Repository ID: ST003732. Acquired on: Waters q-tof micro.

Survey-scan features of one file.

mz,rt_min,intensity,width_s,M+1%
568.567,5.58,6.3e3,2,40
636.560,5.58,2.1e3,3,-
785.583,5.58,1.8e3,3,-
641.512,5.58,2.9e3,3,46
866.590,5.58,1.4e3,4,-
773.582,5.58,1.1e4,1,-
590.548,5.58,3.5e3,2,-
811.588,5.58,2.4e3,3,-
666.583,5.58,2.1e3,3,-
626.595,5.58,2.1e3,2,-
938.662,5.58,1.7e3,2,65
854.664,5.59,6.8e3,6,64
708.510,5.59,3.4e3,5,-
814.567,5.59,3.2e3,3,36
657.486,5.59,2.2e3,2,58
919.689,5.59,1.5e3,3,-
629.511,5.59,1.5e3,2,40
805.629,5.59,2.1e3,2,-
847.660,5.59,2.1e3,2,-
836.537,5.59,1.8e3,3,-
735.563,5.59,1.7e3,2,-
836.604,5.59,1.4e3,2,-
826.613,5.59,2.3e3,1,-
810.617,5.59,2.1e3,2,-
758.223,5.59,2.1e3,2,-
919.704,5.59,1.9e3,2,-
860.656,5.59,1.4e3,2,-
872.645,5.60,4.2e3,3,59
759.219,5.60,1.7e3,2,-
760.226,5.60,1.7e3,2,-
853.684,5.60,1.6e3,2,-
645.484,5.60,1.4e3,2,40
872.653,5.60,4.5e3,4,55
814.616,5.60,3.5e3,3,-
820.593,5.60,3.1e3,2,-
876.663,5.60,2.4e3,3,-
836.683,5.60,2.2e3,2,-
721.501,5.60,1.8e3,3,-
838.658,5.60,1.5e3,2,-
943.700,5.60,1.4e3,3,53
795.619,5.61,4.4e3,3,-
734.570,5.61,5.3e3,4,-
865.611,5.61,2.8e3,5,-
889.629,5.61,1.7e3,1,-
815.680,5.61,2.9e3,4,-
827.678,5.61,2.2e3,2,-
862.611,5.62,4.4e3,2,-
667.514,5.62,4.1e3,1,41
756.546,5.62,1.4e3,1,-
846.632,5.62,1.0e4,3,61
864.604,5.62,5.9e3,4,-
651.529,5.62,3.5e3,2,58
630.558,5.62,2.4e3,2,-
805.597,5.62,2.2e3,2,-
629.547,5.62,5.6e3,2,45
814.585,5.62,2.6e3,4,-
628.374,5.62,2.4e3,3,-
914.648,5.62,2.0e3,3,-
865.593,5.62,2.0e3,1,-
849.652,5.62,1.6e3,1,-
894.672,5.62,1.5e3,2,-
551.873,5.62,1.5e3,2,50
815.691,5.63,3.5e3,3,-
778.642,5.63,1.8e3,3,-
888.640,5.63,1.4e3,6,-
804.590,5.63,4.4e3,2,41
890.656,5.63,3.6e3,2,-
812.651,5.63,4.9e3,3,-
551.370,5.63,1.9e3,1,-
836.611,5.64,2.0e3,2,-
788.592,5.64,8.8e3,3,-
773.607,5.64,7.6e3,1,-
806.675,5.64,3.8e3,3,61
1157.418,5.64,1.6e3,2,96
184.073,5.64,4.1e3,3,-
840.580,5.64,3.5e3,2,-
752.627,5.64,2.8e3,2,-
625.519,5.64,1.6e3,2,-
748.898,5.64,1.6e3,2,-
748.867,5.64,1.6e3,1,-
551.379,5.65,2.2e3,1,-
787.583,5.65,1.2e4,3,-
794.641,5.65,4.0e3,2,-
773.583,5.65,2.6e3,1,-
839.592,5.66,5.7e3,3,-
789.608,5.66,3.2e3,6,-
832.683,5.66,2.4e3,3,-
794.584,5.66,1.7e3,2,-
813.597,5.66,6.4e3,6,-
867.667,5.66,4.5e3,5,40
562.552,5.66,1.8e3,3,-
787.668,5.67,2.9e3,3,-
893.677,5.67,2.0e3,2,37
828.584,5.67,2.6e3,2,36
795.607,5.67,1.4e3,3,-
788.612,5.68,5.0e3,4,-
747.600,5.68,3.4e3,2,-
338.342,5.68,2.8e3,9,-
763.595,5.68,1.7e3,3,-
809.637,5.68,1.5e3,2,-
709.517,5.68,5.9e3,3,-
802.573,5.68,5.8e3,3,48
787.678,5.68,3.2e3,2,-
808.587,5.68,2.4e3,1,-
832.693,5.68,2.0e3,4,-
880.673,5.68,1.6e3,5,75
810.600,5.68,2.0e3,4,62
834.614,5.68,1.6e3,2,-
843.585,5.68,1.5e3,1,-
716.614,5.68,1.4e3,1,-
746.595,5.69,8.9e3,2,-
693.543,5.69,6.7e3,3,43
688.587,5.69,4.9e3,3,-
846.628,5.69,2.1e3,1,-
792.561,5.69,1.9e3,3,-
774.527,5.69,1.4e3,1,-
828.682,5.69,8.1e3,3,51
862.670,5.69,3.2e3,2,68
836.547,5.69,2.5e3,1,40
832.671,5.69,2.5e3,3,77
666.635,5.69,2.3e3,2,45
834.632,5.69,2.1e3,2,-
784.593,5.69,2.0e3,3,-
535.509,5.69,1.8e3,3,-
820.585,5.69,9.8e3,3,54
768.588,5.69,9.6e3,3,39
850.670,5.69,8.5e3,3,-
803.652,5.69,3.4e3,4,-
657.576,5.69,3.0e3,2,45
575.499,5.69,1.7e3,3,-
691.604,5.69,1.6e3,2,-
341.302,5.70,5.8e3,5,21
842.560,5.70,2.7e3,2,53
875.632,5.70,2.3e3,3,-
783.574,5.70,2.2e3,4,-
721.501,5.70,2.2e3,6,68
778.656,5.70,1.6e3,4,-
823.641,5.71,6.0e3,4,-
825.675,5.71,5.5e3,2,-
854.654,5.71,3.6e3,2,59
848.654,5.71,3.4e3,3,-
758.586,5.71,3.0e3,2,-
690.597,5.71,2.9e3,2,-
646.540,5.71,1.5e3,5,-
812.549,5.71,1.5e3,3,-
832.650,5.71,1.4e3,3,-
734.571,5.72,6.8e3,4,44
874.631,5.72,3.9e3,3,-
392.289,5.72,2.1e3,2,-
589.557,5.72,1.8e3,2,-
605.555,5.72,1.6e3,3,-
876.645,5.72,1.6e3,3,-
836.556,5.72,1.5e3,2,-
736.546,5.72,1.5e3,3,-
752.557,5.72,9.1e3,5,45
726.541,5.72,4.1e3,3,55
815.693,5.72,3.1e3,2,-
645.538,5.72,6.3e3,6,-
783.613,5.72,2.9e3,4,-
791.556,5.72,2.5e3,1,-
875.654,5.72,1.9e3,1,-
876.664,5.72,1.9e3,4,-
771.615,5.72,1.6e3,4,-
666.603,5.73,4.4e3,3,45
720.558,5.73,4.0e3,3,-
825.664,5.73,3.9e3,1,-
708.509,5.73,3.0e3,8,-
636.492,5.73,2.4e3,5,-
944.712,5.73,1.7e3,3,-
791.640,5.73,1.6e3,3,-
619.519,5.73,1.1e4,3,16
664.457,5.73,4.7e3,7,28
392.294,5.73,2.1e3,2,-
621.547,5.73,7.0e3,4,-
782.562,5.73,1.6e3,2,-
589.547,5.74,1.7e3,4,-
808.630,5.74,1.4e3,1,-
663.454,5.74,9.8e3,10,-
850.651,5.74,5.7e3,3,-
569.514,5.74,3.8e3,2,48
914.661,5.74,3.0e3,3,77
945.711,5.74,1.6e3,3,-
552.507,5.75,1.1e4,3,23
1186.019,5.75,8.8e3,3,82
758.597,5.75,4.6e3,7,-
1159.999,5.75,3.6e3,2,65
791.562,5.75,3.0e3,9,-
746.568,5.75,2.2e3,4,-
759.610,5.75,1.9e3,2,-
918.694,5.75,9.0e3,4,63
622.547,5.75,3.1e3,3,-
823.662,5.75,2.9e3,2,-
685.497,5.75,2.5e3,2,39
620.525,5.75,1.7e3,2,-
762.625,5.76,6.1e3,1,-
311.258,5.76,3.2e3,3,20
808.616,5.76,2.9e3,3,-
634.613,5.76,2.5e3,2,-
799.667,5.76,5.8e3,3,-
852.682,5.76,4.2e3,4,58
